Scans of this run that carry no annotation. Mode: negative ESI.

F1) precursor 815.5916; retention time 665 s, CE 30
m/z, RelativeIntensity
407.2804, 100
408.2836, 14
815.5917, 2

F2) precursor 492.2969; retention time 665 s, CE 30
m/z, RelativeIntensity
61.9884, 57
84.0091, 100
407.2813, 4

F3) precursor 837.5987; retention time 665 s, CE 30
m/z, RelativeIntensity
93.0649, 6
363.2895, 2
407.2805, 79
408.2836, 12
427.2484, 2
429.2621, 2
447.2734, 3
837.5989, 100

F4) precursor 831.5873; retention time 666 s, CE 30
m/z, RelativeIntensity
407.2805, 64
408.2829, 8
422.2634, 7
423.2751, 100
424.2784, 14
831.5851, 5

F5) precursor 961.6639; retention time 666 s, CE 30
m/z, RelativeIntensity
407.2802, 12
553.3387, 100
554.3418, 17

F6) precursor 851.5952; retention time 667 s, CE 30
m/z, RelativeIntensity
67.9221, 22
67.9263, 20
109.0079, 5
213.2068, 5
269.2751, 5
273.3189, 5
383.0123, 6
407.2806, 34
443.2577, 100
444.2610, 17
469.5340, 6
656.4187, 6
772.6895, 11

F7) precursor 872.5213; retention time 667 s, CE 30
m/z, RelativeIntensity
122.0619, 5
252.1268, 5
253.1351, 16
268.9068, 5
341.7692, 5
348.1728, 17
376.2039, 11
407.2816, 17
420.1913, 47
464.1823, 100
465.1868, 20
465.3168, 18
771.9646, 7
862.7539, 7

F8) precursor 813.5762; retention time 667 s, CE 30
m/z, RelativeIntensity
361.2754, 2
405.2646, 100
406.2679, 14
407.2802, 25
408.2837, 4

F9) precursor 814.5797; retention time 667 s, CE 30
m/z, RelativeIntensity
407.2803, 100

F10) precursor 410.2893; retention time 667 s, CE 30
m/z, RelativeIntensity
96.9601, 1
328.2657, 1
344.2646, 1
346.2751, 1
348.2909, 1
356.2597, 1
364.2919, 1
366.2994, 1
374.2671, 1
410.2892, 100

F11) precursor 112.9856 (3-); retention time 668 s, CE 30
m/z, RelativeIntensity
68.1271, 100
68.1310, 32
97.4420, 42
120.2130, 15
216.0564, 19
218.8350, 17
222.2389, 17
240.2240, 20
304.1494, 19

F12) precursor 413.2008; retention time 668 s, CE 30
m/z, RelativeIntensity
96.9601, 39
413.2008, 100

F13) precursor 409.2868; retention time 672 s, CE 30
m/z, RelativeIntensity
327.2623, 1
329.2751, 1
345.2714, 2
347.2873, 1
365.2973, 1
373.2658, 1
409.2867, 100

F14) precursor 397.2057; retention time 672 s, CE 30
m/z, RelativeIntensity
96.9600, 59
97.4371, 2
397.2056, 100

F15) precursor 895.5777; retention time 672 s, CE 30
m/z, RelativeIntensity
96.9602, 12
487.2373, 100
488.2404, 17

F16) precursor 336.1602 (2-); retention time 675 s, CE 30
m/z, RelativeIntensity
59.0137, 2
71.0137, 3
75.0087, 11
85.0294, 7
87.0089, 2
96.9601, 26
112.0165, 5
113.0243, 5
311.1318, 2
336.1600, 100
463.2881, 2
479.2840, 3
497.2947, 10
498.2945, 2

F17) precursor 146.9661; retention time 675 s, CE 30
m/z, RelativeIntensity
61.9884, 100
87.9254, 4
102.9487, 10

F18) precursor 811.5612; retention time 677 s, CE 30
m/z, RelativeIntensity
405.2648, 100
406.2682, 16

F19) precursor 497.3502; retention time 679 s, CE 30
m/z, RelativeIntensity
88.0505, 33
89.0243, 100
95.9989, 32
96.9600, 41
157.0400, 32
160.9741, 39
240.1213, 35
251.2516, 34
433.2976, 49

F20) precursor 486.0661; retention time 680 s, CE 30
m/z, RelativeIntensity
54.0096, 3
61.9884, 100
68.0037, 13
96.9602, 21
121.0295, 36
122.0331, 2
181.0670, 2
225.0564, 4
313.0731, 19
357.0621, 5
401.0884, 26
402.0929, 2
486.0662, 47

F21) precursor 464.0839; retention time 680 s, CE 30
m/z, RelativeIntensity
61.9884, 100
67.9947, 15
96.9600, 14
121.0298, 4
252.1272, 3
253.1347, 3
313.0742, 4
348.1754, 3
376.2075, 3
401.0893, 9
420.1926, 5

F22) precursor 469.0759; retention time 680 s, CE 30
m/z, RelativeIntensity
61.9885, 16
96.9601, 37
121.0295, 100
181.0661, 8
225.0549, 8
313.0724, 54
314.0757, 2
357.0613, 13
379.0437, 7
401.0880, 91
401.1419, 3
402.0915, 10
423.2765, 8
469.0790, 9

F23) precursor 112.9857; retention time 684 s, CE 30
m/z, RelativeIntensity
59.4636, 100

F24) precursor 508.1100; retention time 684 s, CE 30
m/z, RelativeIntensity
61.9884, 100
84.0090, 3
96.9598, 5
379.0414, 3

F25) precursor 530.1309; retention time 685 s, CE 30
m/z, RelativeIntensity
61.9883, 14
84.0090, 100
91.9121, 5
96.9601, 21
265.9325, 6
385.2039, 5
445.2562, 11
515.9126, 7

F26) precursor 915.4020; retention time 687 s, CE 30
m/z, RelativeIntensity
96.9602, 50
161.8964, 9
176.1881, 10
374.1665, 10
434.3070, 9
454.3231, 9
469.2261, 100
470.2314, 14
507.5880, 10
771.8337, 14
826.8420, 10

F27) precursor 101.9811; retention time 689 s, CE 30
m/z, RelativeIntensity
67.8279, 55
67.8313, 70
67.8343, 87
67.8372, 100
67.8401, 62
97.4395, 73
97.5403, 43

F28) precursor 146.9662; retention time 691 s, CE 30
m/z, RelativeIntensity
61.9884, 100
87.9255, 7
102.9488, 18
123.9469, 3

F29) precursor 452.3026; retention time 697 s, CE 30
m/z, RelativeIntensity
389.2692, 4
406.2687, 5
407.2806, 100
425.2915, 22

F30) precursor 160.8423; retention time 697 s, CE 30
m/z, RelativeIntensity
67.9905, 18
73.0293, 7
113.0246, 2
150.8354, 2
160.8423, 100

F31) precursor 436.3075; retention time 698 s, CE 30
m/z, RelativeIntensity
61.9882, 18
67.9829, 100
108.9204, 12
139.9555, 13
152.9964, 17
209.0534, 14
240.9619, 14
305.8271, 14
436.3091, 36

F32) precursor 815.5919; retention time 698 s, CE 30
m/z, RelativeIntensity
407.2802, 100
408.2837, 15
815.5917, 4

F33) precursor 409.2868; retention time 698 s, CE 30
m/z, RelativeIntensity
291.2241, 1
345.2717, 2
365.2972, 1
391.2757, 1
409.2864, 100

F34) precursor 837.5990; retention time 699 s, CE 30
m/z, RelativeIntensity
68.0520, 5
68.0562, 5
93.0654, 4
343.2657, 4
363.2895, 3
389.2710, 2
407.2804, 95
408.2831, 15
447.2737, 4
772.5591, 2
837.5984, 100

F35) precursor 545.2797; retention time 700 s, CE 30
m/z, RelativeIntensity
61.9883, 1
75.0779, 1
88.0224, 1
88.0695, 1
96.9600, 9
149.1523, 2
154.0152, 3
277.6951, 1
475.2654, 2
545.2772, 100

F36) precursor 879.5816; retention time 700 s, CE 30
m/z, RelativeIntensity
102.0773, 9
197.1131, 10
253.9360, 10
385.1467, 10
436.8159, 10
471.2423, 100
526.3418, 9
602.6614, 10
651.2665, 12
772.5878, 13

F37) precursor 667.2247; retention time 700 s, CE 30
m/z, RelativeIntensity
50.9247, 15
64.8927, 14
128.0353, 100
148.0443, 47
259.0784, 17
354.2104, 17
568.6219, 17

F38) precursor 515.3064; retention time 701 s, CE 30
m/z, RelativeIntensity
96.9601, 19
98.9560, 3
448.2758, 1
515.3057, 100

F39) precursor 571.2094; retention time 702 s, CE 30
m/z, RelativeIntensity
79.9576, 9
96.9601, 4
120.0823, 9
253.0521, 5
269.0458, 53
281.0460, 26
282.0527, 23
314.0434, 46
388.1207, 8
402.1363, 6
446.1270, 5
447.1324, 22
491.3403, 5
571.2099, 100

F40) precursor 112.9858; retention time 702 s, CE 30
m/z, RelativeIntensity
51.4625, 68
60.1320, 62
70.6338, 100
97.4394, 75

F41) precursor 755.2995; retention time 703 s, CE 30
m/z, RelativeIntensity
121.0294, 100
156.0902, 50
203.9998, 53
209.0466, 53
242.0385, 58
639.4819, 55

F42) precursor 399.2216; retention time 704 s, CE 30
m/z, RelativeIntensity
96.9600, 25
399.2209, 100

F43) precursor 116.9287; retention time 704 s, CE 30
m/z, RelativeIntensity
56.0733, 86
70.6314, 79
72.3414, 95
73.7957, 88
97.4393, 100

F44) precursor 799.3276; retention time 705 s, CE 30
m/z, RelativeIntensity
121.0298, 100
133.1294, 76
287.6826, 84
554.1410, 83

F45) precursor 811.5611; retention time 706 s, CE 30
m/z, RelativeIntensity
405.2646, 100
406.2679, 15

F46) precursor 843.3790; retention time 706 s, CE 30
m/z, RelativeIntensity
67.9436, 48
78.9804, 5
94.9728, 6
121.0291, 10
202.0996, 6
343.1361, 7
369.6696, 7
405.2636, 100
406.2677, 98
407.2737, 22
432.4149, 8
534.4198, 8
772.5049, 8
772.6328, 8

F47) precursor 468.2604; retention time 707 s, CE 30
m/z, RelativeIntensity
61.9884, 100
96.9602, 3

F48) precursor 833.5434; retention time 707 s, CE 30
m/z, RelativeIntensity
68.0565, 3
68.0604, 6
289.2167, 2
343.2661, 3
379.2874, 3
405.2097, 2
405.2650, 87
406.2685, 15
425.2340, 3
427.2094, 18
428.2205, 2
445.2553, 2
833.5435, 100

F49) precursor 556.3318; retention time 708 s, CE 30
m/z, RelativeIntensity
61.9290, 1
79.9575, 1
556.3318, 100

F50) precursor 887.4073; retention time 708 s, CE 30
m/z, RelativeIntensity
87.0541, 60
203.9362, 64
235.1317, 60
481.3187, 100
521.2249, 63
625.2508, 59
772.5377, 68
839.1395, 74

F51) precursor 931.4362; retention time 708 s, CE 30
m/z, RelativeIntensity
67.9045, 100
96.9605, 12
153.1922, 11
325.6500, 12
345.8975, 13
867.3060, 14

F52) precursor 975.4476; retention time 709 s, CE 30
m/z, RelativeIntensity
68.0356, 100
268.7151, 16
772.4778, 31
975.4597, 24

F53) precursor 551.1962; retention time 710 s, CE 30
m/z, RelativeIntensity
69.9360, 19
79.9573, 11
96.9602, 15
223.7626, 8
459.1843, 26
461.2004, 55
463.2158, 83
464.2193, 13
477.1966, 26
479.2090, 49
505.1883, 30
507.2061, 19
551.1965, 100

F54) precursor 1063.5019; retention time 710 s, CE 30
m/z, RelativeIntensity
121.0297, 97
147.9483, 66
538.5421, 66
772.4539, 71
921.4872, 68
1063.5125, 100

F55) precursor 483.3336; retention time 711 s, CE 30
m/z, RelativeIntensity
96.9601, 38
130.9615, 10
152.9962, 13
178.8792, 10
209.0724, 10
255.2107, 12
255.2329, 49
315.8749, 10
483.3393, 100

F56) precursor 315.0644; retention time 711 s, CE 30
m/z, RelativeIntensity
131.0302, 10
151.0365, 60
155.0139, 8
171.0431, 9
175.0200, 47
195.0265, 97
215.0327, 99
216.0362, 6
223.2210, 7
235.0390, 100
255.0452, 63
275.0512, 57
295.0585, 9
315.0660, 17

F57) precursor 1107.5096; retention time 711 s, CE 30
m/z, RelativeIntensity
88.0930, 90
162.0584, 95
195.7918, 92
241.9708, 100
550.7643, 100
736.2893, 97
843.7846, 98

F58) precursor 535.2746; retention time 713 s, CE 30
m/z, RelativeIntensity
79.9573, 2
96.9601, 24
149.0616, 4
149.8870, 2
199.1455, 2
214.2113, 2
535.2748, 100

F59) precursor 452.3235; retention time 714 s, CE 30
m/z, RelativeIntensity
362.2902, 5
388.2583, 7
405.2673, 5
406.2681, 100
407.2798, 70
424.2783, 2
425.2902, 8
452.3263, 3

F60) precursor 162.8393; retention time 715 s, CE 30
m/z, RelativeIntensity
59.0136, 3
61.9882, 6
63.9891, 2
66.0099, 3
70.0672, 3
70.0703, 5
78.9377, 3
129.9284, 3
162.8392, 100

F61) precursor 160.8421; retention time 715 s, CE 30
m/z, RelativeIntensity
67.6582, 2
70.6347, 2
73.0293, 10
75.7590, 2
77.2671, 2
81.3429, 2
106.6260, 2
160.8420, 100

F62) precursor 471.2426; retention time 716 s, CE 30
m/z, RelativeIntensity
96.9601, 39
471.2423, 100

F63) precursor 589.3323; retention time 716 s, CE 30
m/z, RelativeIntensity
120.0124, 100
324.9999, 6
446.2367, 22

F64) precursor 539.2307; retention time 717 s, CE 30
m/z, RelativeIntensity
50.0150, 2
67.9697, 5
67.9737, 11
94.9081, 2
96.9600, 71
216.8899, 2
264.7800, 2
329.6620, 2
471.2425, 55
472.2503, 4
493.2243, 100
494.2296, 7
525.3200, 2
539.2344, 10

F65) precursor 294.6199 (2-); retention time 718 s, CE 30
m/z, RelativeIntensity
68.6032, 5
79.9574, 31
80.9649, 2
82.5547, 1
96.9602, 2
97.4412, 3
149.0611, 8
165.0559, 2
229.0174, 11
294.6198, 100
357.0441, 2
360.2222, 31
361.2264, 5
423.1943, 2

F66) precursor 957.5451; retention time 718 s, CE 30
m/z, RelativeIntensity
67.8969, 12
68.0967, 91
82.9097, 14
82.9996, 12
355.3863, 16
750.1292, 15
772.6305, 27
911.5532, 100
912.5568, 37

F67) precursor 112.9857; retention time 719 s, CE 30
m/z, RelativeIntensity
53.3294, 30
68.4686, 100
68.6143, 32
83.0306, 35
83.2154, 36
97.4370, 74
97.4430, 54

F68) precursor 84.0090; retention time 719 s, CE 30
m/z, RelativeIntensity
78.0655, 100

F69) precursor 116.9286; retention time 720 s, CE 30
m/z, RelativeIntensity
66.9029, 25
68.0331, 100
68.0371, 99
74.0043, 27

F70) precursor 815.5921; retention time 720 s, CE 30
m/z, RelativeIntensity
68.0124, 5
407.2803, 100
408.2839, 14
425.2910, 51
426.2951, 6
815.5923, 19

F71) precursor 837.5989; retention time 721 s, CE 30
m/z, RelativeIntensity
125.8495, 43
143.1071, 42
161.9303, 44
357.8901, 41
394.9212, 45
407.2673, 41
509.8431, 45
837.5944, 100

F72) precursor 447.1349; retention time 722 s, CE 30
m/z, RelativeIntensity
73.0294, 7
78.9591, 8
96.9601, 3
149.0007, 5
179.0101, 2
262.9315, 2
400.7464, 2
417.3029, 2
447.1344, 100

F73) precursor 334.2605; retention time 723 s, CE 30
m/z, RelativeIntensity
64.0936, 25
68.9974, 100
251.0702, 29
290.9269, 30
330.6987, 31

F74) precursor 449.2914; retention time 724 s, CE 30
m/z, RelativeIntensity
57.0347, 2
69.0347, 2
71.0503, 2
73.0295, 6
95.0503, 2
249.1866, 2
367.2648, 2
369.2806, 4
379.2853, 1
385.2753, 4
387.2907, 21
388.2935, 2
405.3041, 2
449.2874, 100

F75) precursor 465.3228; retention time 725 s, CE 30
m/z, RelativeIntensity
67.9375, 3
73.0296, 27
96.9601, 31
99.0453, 1
327.2339, 1
329.2503, 2
347.2596, 3
401.3082, 3
421.2967, 1
465.3191, 100

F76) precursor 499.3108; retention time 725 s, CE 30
m/z, RelativeIntensity
61.9884, 79
68.9606, 9
68.9642, 5
79.9576, 9
96.9601, 100
98.1053, 3
149.0615, 4
199.1345, 3
229.0187, 3
419.2786, 5

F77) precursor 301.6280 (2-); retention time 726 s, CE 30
m/z, RelativeIntensity
62.8000, 1
68.5200, 6
79.9574, 54
80.9650, 3
95.9327, 2
96.9597, 2
97.4395, 4
111.6414, 2
163.0766, 3
243.0337, 4
301.6277, 100
360.2222, 47
361.2248, 6
523.2992, 3

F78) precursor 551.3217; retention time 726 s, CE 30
m/z, RelativeIntensity
53.9204, 15
61.9884, 36
67.9773, 15
79.9576, 24
96.9600, 67
112.9856, 100
193.7732, 14
199.8017, 16
211.9365, 16
234.8728, 15
243.2341, 18

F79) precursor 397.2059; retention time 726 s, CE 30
m/z, RelativeIntensity
67.9227, 2
96.9601, 28
397.2058, 100

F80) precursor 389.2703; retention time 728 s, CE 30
m/z, RelativeIntensity
68.1315, 1
389.2700, 100

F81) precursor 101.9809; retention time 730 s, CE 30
m/z, RelativeIntensity
68.0706, 100
70.2477, 14
97.4412, 36

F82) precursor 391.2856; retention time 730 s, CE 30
m/z, RelativeIntensity
391.1789, 1
391.2854, 100
391.3919, 1

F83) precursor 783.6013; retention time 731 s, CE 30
m/z, RelativeIntensity
391.2857, 100
392.2890, 13

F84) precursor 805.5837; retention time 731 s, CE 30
m/z, RelativeIntensity
391.2855, 95
392.2892, 13
805.5832, 100

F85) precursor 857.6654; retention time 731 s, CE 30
m/z, RelativeIntensity
73.0295, 29
117.0560, 2
373.2755, 3
391.2854, 11
465.3218, 100
466.3260, 19
772.5707, 2

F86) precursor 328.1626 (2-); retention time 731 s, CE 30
m/z, RelativeIntensity
57.0346, 3
67.8770, 4
72.9929, 2
75.0087, 28
85.0295, 14
95.0136, 2
96.9600, 40
97.4405, 3
113.0243, 5
328.1623, 100
481.2991, 21
482.3035, 5
581.3148, 7
582.3159, 2

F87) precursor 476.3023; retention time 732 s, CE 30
m/z, RelativeIntensity
52.9212, 6
61.9882, 10
84.0089, 10
150.8862, 2
172.8402, 2
295.3253, 2
344.2656, 3
364.2954, 3
373.3950, 3
407.2815, 7
408.2840, 100
409.2854, 7

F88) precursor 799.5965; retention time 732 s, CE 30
m/z, RelativeIntensity
407.2804, 100
408.2839, 15

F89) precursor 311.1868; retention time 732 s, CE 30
m/z, RelativeIntensity
67.9959, 3
249.1865, 5
267.1968, 100
268.2001, 6
275.1654, 7
293.1763, 37
294.1794, 2
311.1891, 61

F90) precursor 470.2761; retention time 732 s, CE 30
m/z, RelativeIntensity
61.9884, 100

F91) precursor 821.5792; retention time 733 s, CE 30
m/z, RelativeIntensity
75.0043, 49
79.9975, 39
407.2793, 100
410.2912, 77
411.2930, 49
414.1759, 74
772.5806, 76
821.5783, 83

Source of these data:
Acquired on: Thermo Scientific Q Exactive Plus
MassIVE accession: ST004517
